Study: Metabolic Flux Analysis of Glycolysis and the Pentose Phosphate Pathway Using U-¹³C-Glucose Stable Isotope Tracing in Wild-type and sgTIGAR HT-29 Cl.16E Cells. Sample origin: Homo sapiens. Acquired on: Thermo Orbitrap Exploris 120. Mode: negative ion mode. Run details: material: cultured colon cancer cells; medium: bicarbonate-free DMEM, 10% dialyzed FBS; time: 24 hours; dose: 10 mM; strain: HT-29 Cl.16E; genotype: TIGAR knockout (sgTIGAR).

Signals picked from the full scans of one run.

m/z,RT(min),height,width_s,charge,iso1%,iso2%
165.040,4.54,3.2e5,3,-,-,-
232.925,4.54,3.1e5,3,-,-,-
331.114,4.54,2.3e5,4,-,-,-
196.994,4.54,1.8e6,2,-,-,-
248.053,4.54,1.2e6,2,1,9,-
92.034,4.54,1.1e6,7,-,-,-
127.051,4.54,8.5e5,1,-,-,-
155.046,4.54,3.5e5,4,-,-,-
209.155,4.54,2.8e5,7,-,-,-
137.036,4.55,1.1e6,2,-,-,-
139.043,4.55,1.0e6,4,-,-,-
216.018,4.55,6.3e5,3,-,-,-
136.052,4.55,5.7e5,4,-,-,-
416.145,4.55,5.2e5,5,-,-,-
155.059,4.55,3.4e5,4,-,-,-
253.068,4.55,2.9e5,2,-,-,-
298.130,4.55,2.8e5,5,-,-,-
75.009,4.55,2.3e5,4,-,-,-
185.054,4.55,4.2e5,2,-,-,-
105.038,4.55,2.8e5,5,-,-,-
187.061,4.55,2.3e5,2,-,-,-
242.076,4.56,1.0e6,2,1,8,-
170.043,4.56,6.8e5,2,-,-,-
244.083,4.56,5.2e5,2,-,-,-
150.079,4.57,9.6e5,2,-,-,-
109.041,4.57,6.1e5,2,1,8,-
278.118,4.57,4.5e5,2,-,-,-
134.047,4.57,3.1e5,36,-,-,-
128.035,4.57,1.1e6,2,1,6,-
286.102,4.57,9.0e5,3,1,11,-
148.072,4.57,3.0e5,3,-,-,-
341.114,4.57,2.4e5,3,-,-,-
313.113,4.58,1.4e6,2,1,10,6
150.079,4.58,1.2e6,2,-,-,-
322.113,4.58,8.7e5,3,1,18,-
149.075,4.58,7.7e5,3,-,-,-
235.056,4.58,5.6e5,3,-,-,-
234.053,4.58,4.1e5,3,-,-,-
132.068,4.58,2.8e5,3,-,-,-
249.047,4.58,2.5e5,3,-,-,-
309.068,4.58,2.2e5,3,-,-,-
318.130,4.58,2.0e5,2,-,-,-
227.065,4.58,1.6e6,3,1,9,3
167.044,4.58,4.2e5,3,-,-,-
413.053,4.58,3.3e5,3,-,-,-
391.071,4.58,2.2e5,4,-,-,-
473.074,4.58,2.1e5,3,1,20,-
555.077,4.59,1.9e5,3,1,19,-
495.056,4.59,2.1e5,3,-,-,-
168.989,4.60,6.1e5,2,1,5,-
143.991,4.60,4.8e5,2,-,-,-
306.026,4.60,2.2e5,7,1,22,-
223.020,4.61,1.4e6,9,1,6,-
492.990,4.61,2.8e5,5,-,-,-
388.030,4.61,2.2e5,6,1,25,-
551.032,4.62,6.6e5,5,1,17,6
672.971,4.62,2.7e5,4,-,-,-
387.026,4.62,1.4e6,6,-,-,-
633.035,4.62,4.6e5,5,-,-,-
410.987,4.62,4.0e5,5,1,13,-
142.020,4.63,7.4e5,1,-,-,-
656.997,4.63,4.6e5,5,-,-,-
469.029,4.63,8.1e5,6,-,-,-
574.994,4.63,4.3e5,4,1,16,-
739.000,4.63,3.6e5,4,1,22,-
509.022,4.63,2.6e5,5,-,-,-
427.019,4.63,2.0e5,5,-,-,-
821.003,4.63,2.0e5,4,-,-,-
116.972,4.64,2.9e5,7,-,-,-
345.015,4.64,2.5e5,5,1,13,-
116.929,4.64,8.6e5,6,-,-,-
194.906,4.64,3.5e5,4,-,-,-
160.935,4.64,2.6e5,3,-,-,-
158.939,4.65,2.3e5,11,-,-,-
168.989,4.65,6.2e5,3,-,-,-
200.068,4.65,4.4e5,2,-,-,-
165.040,4.65,2.4e5,2,-,-,-
154.947,4.66,5.5e5,4,-,-,-
183.061,4.66,3.5e5,1,-,-,-
142.020,4.66,7.9e5,6,-,-,-
563.011,4.66,2.8e5,3,1,24,-
240.043,4.66,2.3e5,2,-,-,-
145.062,4.66,1.5e6,2,-,-,-
481.008,4.66,4.1e5,3,-,-,-
645.014,4.66,2.1e5,2,-,-,-
644.129,4.66,2.0e5,4,-,-,-
91.050,4.67,1.1e6,6,-,-,-
331.114,4.67,9.1e5,2,1,12,-
137.036,4.67,8.8e5,4,-,-,-
92.034,4.67,7.2e5,4,-,-,-
322.113,4.67,2.7e5,2,-,-,-
75.009,4.67,2.1e5,4,-,-,-
265.033,4.67,2.0e5,3,-,-,-
131.046,4.67,1.7e6,1,-,-,-
139.043,4.67,7.8e5,5,-,-,-
152.996,4.67,7.0e5,2,-,-,-
480.123,4.67,6.3e5,4,1,30,-
113.036,4.67,5.9e5,1,-,-,-
136.052,4.67,4.6e5,4,-,-,-
88.040,4.67,3.7e5,18,-,-,-
155.059,4.67,3.5e5,5,-,-,-
562.126,4.67,3.5e5,4,1,36,-
399.005,4.67,3.2e5,3,-,-,-
168.043,4.67,3.2e5,2,-,-,-
134.036,4.67,3.0e5,3,-,-,-
195.051,4.68,1.7e6,4,-,-,-
295.102,4.68,8.5e5,2,1,14,-
176.044,4.68,7.2e5,3,-,-,-
165.040,4.68,5.6e5,3,-,-,-
183.061,4.68,5.3e5,1,-,-,-
110.072,4.68,3.4e5,3,-,-,-
259.091,4.68,3.1e5,2,-,-,-
411.165,4.68,3.1e5,2,-,-,-
175.072,4.68,2.8e5,2,-,-,-
253.144,4.68,2.1e5,5,-,-,-
171.006,4.68,9.0e5,3,-,-,-
319.091,4.68,8.8e5,2,1,7,-
93.046,4.68,7.9e5,3,-,-,-
107.045,4.68,7.0e5,1,-,-,-
737.226,4.68,5.6e5,2,1,24,-
401.130,4.68,5.0e5,3,1,16,-
658.233,4.68,4.3e5,2,1,17,-
299.101,4.68,4.0e5,3,-,-,-
156.006,4.68,2.8e5,3,-,-,-
155.046,4.68,2.6e5,4,-,-,-
375.154,4.68,2.5e5,2,-,-,-
322.101,4.68,2.4e5,2,-,-,-
833.332,4.68,2.2e5,2,-,-,-
819.229,4.68,2.1e5,2,1,31,-
915.335,4.68,2.1e5,2,-,-,-
197.022,4.68,2.0e5,3,-,-,-
398.120,4.69,1.8e6,3,1,13,-
573.219,4.69,1.1e6,2,1,20,10
113.036,4.69,8.9e5,2,-,-,-
202.079,4.69,8.9e5,5,-,-,-
200.068,4.69,6.8e5,3,-,-,-
78.959,4.69,6.8e5,4,-,-,-
576.229,4.69,6.2e5,2,1,15,-
72.009,4.69,6.1e5,2,-,-,-
114.020,4.69,5.1e5,2,-,-,-
168.043,4.69,4.8e5,2,-,-,-
216.024,4.69,4.6e5,2,-,-,-
77.015,4.69,3.8e5,4,-,-,-
257.043,4.69,3.1e5,2,-,-,-
740.236,4.69,2.9e5,3,1,28,-
830.322,4.69,2.7e5,2,-,-,-
253.009,4.69,2.7e5,4,-,-,-
430.222,4.69,2.6e5,4,-,-,-
76.031,4.69,2.0e6,1,-,-,-
106.042,4.69,1.5e6,1,-,-,-
89.024,4.69,6.3e5,5,-,-,-
655.223,4.69,6.0e5,2,1,26,-
130.087,4.69,5.1e5,30,-,-,-
272.086,4.69,4.1e5,2,-,-,-
234.999,4.69,2.9e5,4,-,-,-
95.025,4.69,2.2e5,2,-,-,-
912.326,4.69,2.0e5,2,1,42,-
112.052,4.70,5.7e5,10,-,-,-
209.155,4.70,4.8e5,5,-,-,-
228.064,4.70,3.9e5,3,-,-,-
247.082,4.70,2.6e5,2,-,-,-
174.016,4.70,2.5e5,4,-,-,-
243.077,4.70,2.0e5,3,-,-,-
246.079,4.70,6.1e5,2,-,-,-
203.087,4.70,5.6e5,5,-,-,-
424.579,4.70,5.0e5,4,-,-,-
428.091,4.70,4.7e5,4,1,38,-
248.086,4.70,4.4e5,2,-,-,-
260.077,4.70,2.8e5,2,-,-,-
84.045,4.70,2.3e5,3,-,-,-
192.023,4.71,7.9e5,1,-,-,-
427.087,4.71,7.5e5,4,-,-,-
361.138,4.71,7.2e5,2,-,-,-
258.071,4.71,7.0e5,2,-,-,-
168.989,4.71,7.0e5,4,-,-,-
362.141,4.71,6.2e5,2,-,-,-
261.080,4.71,4.2e5,2,-,-,-
184.059,4.71,3.5e5,3,-,-,-
363.145,4.71,2.9e5,2,-,-,-
282.090,4.71,1.5e6,3,-,-,-
72.009,4.71,7.9e5,1,-,-,-
364.148,4.71,6.8e5,2,1,37,13
259.074,4.71,5.0e5,2,-,-,-
281.087,4.71,1.8e6,3,-,-,-
284.097,4.71,1.2e6,3,-,-,-
236.077,4.71,1.1e6,2,-,-,-
191.020,4.71,5.2e5,2,-,-,-
237.080,4.72,1.4e6,2,-,-,-
283.094,4.72,5.9e5,3,-,-,-
75.028,4.72,2.6e5,4,-,-,-
167.066,4.72,2.2e5,4,-,-,-
458.192,4.72,9.9e5,2,-,-,-
459.195,4.72,7.5e5,2,1,36,-
146.966,4.72,6.8e5,1,-,-,-
189.048,4.72,4.6e5,2,-,-,-
461.202,4.72,4.6e5,2,-,-,-
446.152,4.72,2.9e5,3,-,-,-
508.219,4.72,2.7e5,2,-,-,-
447.155,4.72,2.2e5,3,1,38,-
192.023,4.73,1.6e6,2,-,-,-
186.038,4.73,7.4e5,3,-,-,-
191.020,4.73,7.0e5,2,-,-,-
187.042,4.73,6.5e5,4,-,-,-
427.589,4.73,5.7e5,5,1,46,-
96.970,4.73,2.1e5,4,-,-,-
389.126,4.73,3.4e5,6,-,-,-
118.051,4.74,8.2e5,1,-,-,-
353.149,4.74,3.5e5,4,-,-,-
520.188,4.74,2.2e5,3,-,-,-
521.192,4.74,2.0e5,3,1,45,-
102.056,4.75,8.1e5,4,-,-,-
90.019,4.75,4.3e5,2,-,-,-
194.906,4.75,2.3e5,3,-,-,-
146.966,4.75,1.6e6,3,-,-,-
478.141,4.75,8.4e5,3,1,22,4
415.146,4.75,5.6e5,3,-,-,-
116.929,4.75,5.3e5,2,-,-,-
430.196,4.75,3.3e5,3,-,-,-
493.192,4.76,5.0e5,3,-,-,-
180.059,4.76,3.2e5,1,-,-,-
451.122,4.76,2.1e5,3,-,-,-
484.162,4.77,2.2e5,3,-,-,-
87.009,4.77,1.0e6,1,-,-,-
416.145,4.77,9.8e5,7,-,-,-
401.139,4.77,2.2e5,3,-,-,-
404.105,4.78,4.1e5,6,1,16,-
368.127,4.78,2.2e5,2,-,-,-
90.019,4.78,1.4e6,3,-,-,-
317.129,4.78,8.5e5,3,-,-,-
318.132,4.78,5.1e5,2,-,-,-
172.022,4.78,2.3e5,3,-,-,-
308.099,4.79,1.8e6,3,1,15,-
286.124,4.79,1.3e6,2,1,6,-
311.109,4.79,1.2e6,2,1,11,-
162.068,4.79,1.0e6,2,1,4,-
106.042,4.79,9.8e5,2,-,-,-
185.076,4.79,6.3e5,3,-,-,-
367.105,4.79,5.8e5,3,1,15,-
125.024,4.79,4.4e5,2,-,-,-
301.125,4.79,2.5e5,4,-,-,-
177.069,4.79,2.4e5,2,1,18,48
123.048,4.79,2.2e5,3,-,-,-
118.051,4.80,1.8e6,3,-,-,-
117.019,4.80,7.0e5,2,-,-,-
177.040,4.80,5.4e5,2,-,-,-
195.051,4.80,5.4e5,3,1,11,-
159.030,4.80,5.3e5,2,-,-,-
203.087,4.80,4.9e5,3,-,-,-
85.029,4.80,4.6e5,2,-,-,-
141.019,4.80,4.1e5,3,-,-,-
101.024,4.80,4.0e5,2,-,-,-
93.046,4.80,3.5e5,3,-,-,-
261.083,4.80,2.6e5,2,-,-,-
77.015,4.80,2.0e5,3,-,-,-
387.026,4.80,7.9e5,20,-,-,-
359.119,4.80,7.7e5,3,1,17,-
168.989,4.80,6.8e5,1,-,-,-
99.009,4.80,5.1e5,2,-,-,-
410.987,4.80,4.0e5,19,-,-,-
551.032,4.80,3.8e5,14,1,17,-
656.997,4.80,3.7e5,12,1,20,-
509.022,4.80,2.3e5,14,-,-,-
739.000,4.80,2.2e5,13,1,22,-
427.019,4.80,2.1e5,19,-,-,-
71.014,4.80,2.0e5,2,-,-,-
469.029,4.80,4.7e5,19,1,14,-
574.994,4.80,3.6e5,18,1,20,-
492.991,4.80,2.9e5,18,1,17,-
345.016,4.80,2.8e5,19,-,-,-
672.971,4.80,2.4e5,13,-,-,-
633.035,4.80,2.3e5,18,1,32,-
278.981,4.82,4.3e5,3,-,-,-
328.984,4.82,2.0e5,20,-,-,-
116.072,4.83,3.8e5,13,-,-,-
116.929,4.84,1.1e6,4,-,-,-
267.049,4.84,4.8e5,3,-,-,-
142.020,4.84,3.9e5,1,-,-,-
102.056,4.84,2.8e5,10,-,-,-
247.032,4.85,2.8e5,2,-,-,-
116.072,4.86,7.6e5,3,1,7,-
142.020,4.86,4.0e5,1,-,-,-
290.137,4.86,3.9e5,2,-,-,-
353.149,4.86,2.3e5,3,-,-,-
280.104,4.86,2.0e5,3,1,15,-
143.991,4.86,6.6e5,3,-,-,-
130.087,4.87,4.0e5,5,-,-,-
128.035,4.88,2.0e5,1,-,-,-
118.051,4.90,3.6e5,2,-,-,-
116.929,4.91,9.4e5,14,-,-,-
420.581,4.91,2.0e5,4,2,80,-
78.959,4.92,2.5e5,2,-,-,-
194.906,4.93,8.8e5,7,-,-,-
119.947,4.94,2.0e5,17,-,-,-
116.973,4.94,3.5e5,19,-,-,-
143.991,4.95,7.3e5,5,-,-,-
118.051,4.95,3.5e5,24,-,-,-
168.025,4.97,2.3e5,1,-,-,-
143.991,4.97,6.9e5,2,-,-,-
134.895,4.97,4.0e5,3,-,-,-
134.895,4.99,3.8e5,2,-,-,-
168.025,5.00,1.1e6,2,1,2,5
374.083,5.00,5.5e5,3,1,4,-
314.062,5.00,3.6e5,3,-,-,-
78.959,5.01,3.0e5,4,-,-,-
194.906,5.03,9.3e5,1,-,-,-
143.991,5.03,6.4e5,6,-,-,-
201.026,5.07,1.5e6,33,-,-,-
265.033,5.07,4.6e5,4,-,-,-
103.004,5.07,3.6e5,4,-,-,-
168.989,5.07,5.7e5,1,-,-,-
78.959,5.07,3.4e5,3,-,-,-
154.062,5.09,1.1e6,3,-,-,-
168.989,5.09,6.5e5,1,-,-,-
219.065,5.09,2.0e5,1,-,-,-
542.061,5.10,3.0e5,4,1,20,-
400.037,5.10,2.2e5,4,1,19,-
130.087,5.10,4.0e5,11,-,-,-
118.070,5.10,2.4e5,3,-,-,-
697.096,5.11,2.7e5,3,1,25,-
521.983,5.11,2.7e5,24,-,-,-
190.074,5.11,2.0e5,2,-,-,-
152.996,5.11,1.5e6,2,1,4,-
78.959,5.11,1.1e6,3,-,-,-
91.050,5.11,8.1e5,1,-,-,-
302.036,5.11,5.3e5,3,1,11,-
378.055,5.11,4.7e5,4,1,19,-
925.162,5.11,3.9e5,2,1,33,19
770.127,5.11,3.5e5,2,1,27,-
691.134,5.11,3.0e5,2,1,27,-
527.000,5.11,3.0e5,27,-,-,-
473.068,5.11,2.5e5,2,-,-,-
467.060,5.11,2.5e5,2,1,24,-
272.007,5.11,2.5e5,4,-,-,-
78.958,5.11,2.2e5,2,-,-,-
556.165,5.11,2.1e5,3,-,-,-
536.064,5.11,2.1e5,2,-,-,-
688.124,5.12,9.4e5,2,1,24,17
454.096,5.12,8.8e5,2,1,15,13
533.089,5.12,7.8e5,2,1,15,-
313.974,5.12,6.1e5,2,-,-,-
92.034,5.12,5.4e5,2,-,-,-
195.051,5.12,3.2e5,4,-,-,-
429.104,5.12,3.0e5,2,1,21,-
215.046,5.12,2.8e5,3,-,-,-
529.007,5.12,2.8e5,22,-,-,-
666.143,5.12,2.7e5,2,1,25,-
236.031,5.12,2.4e5,3,-,-,-
903.181,5.12,2.3e5,2,1,31,-
201.026,5.12,1.7e6,14,-,-,-
779.311,5.12,1.5e6,2,1,12,9
759.244,5.12,9.7e5,2,1,35,11
202.079,5.12,8.8e5,3,1,17,-
168.989,5.12,7.0e5,2,-,-,-
771.284,5.12,5.5e5,2,1,21,13
615.092,5.12,5.3e5,3,-,-,-
203.087,5.12,4.4e5,3,-,-,-
777.304,5.12,4.3e5,2,1,76,-
460.058,5.12,4.1e5,4,1,17,-
382.121,5.12,2.4e5,2,-,-,-
571.215,5.12,2.1e5,3,-,-,-
459.194,5.12,2.0e5,3,-,-,-
528.004,5.12,3.5e5,27,-,-,-
627.251,5.13,6.4e5,2,-,-,-
607.184,5.13,4.4e5,3,1,25,-
324.094,5.13,3.4e5,3,1,14,-
116.072,5.13,3.1e5,16,-,-,-
619.224,5.13,2.3e5,3,-,-,-
154.062,5.13,1.0e6,5,-,-,-
74.025,5.13,3.7e5,29,-,-,-
416.145,5.14,1.4e6,3,-,-,-
112.052,5.14,4.8e5,10,-,-,-
134.047,5.14,2.3e5,15,-,-,-
92.034,5.15,4.5e5,8,-,-,-
305.023,5.17,6.1e5,10,-,-,-
134.895,5.17,4.1e5,1,-,-,-
203.023,5.18,2.6e5,34,-,-,-
574.994,5.18,2.0e5,6,-,-,-
116.929,5.19,8.9e5,6,-,-,-
143.991,5.19,7.1e5,5,-,-,-
134.895,5.19,4.4e5,2,-,-,-
410.987,5.19,2.7e5,9,1,12,-
387.026,5.19,4.8e5,10,-,-,-
447.034,5.20,2.1e5,11,-,-,-
223.020,5.20,3.9e5,11,-,-,-
551.032,5.20,2.1e5,10,-,-,-
469.029,5.21,2.6e5,10,-,-,-
116.973,5.22,3.1e5,11,-,-,-
112.052,5.22,4.0e5,4,-,-,-
154.062,5.22,5.1e5,1,-,-,-
351.073,5.23,6.2e5,3,-,-,-
346.056,5.23,3.5e5,3,1,15,-
168.989,5.23,6.3e5,6,-,-,-
352.076,5.23,5.4e5,3,-,-,-
353.079,5.23,3.8e5,3,-,-,-
354.083,5.23,2.0e5,3,-,-,-
194.906,5.24,1.1e6,7,-,-,-
78.959,5.24,1.0e6,1,-,-,-
91.050,5.25,5.7e5,6,-,-,-
308.083,5.25,4.0e5,3,1,30,-
110.985,5.25,3.0e5,3,-,-,-
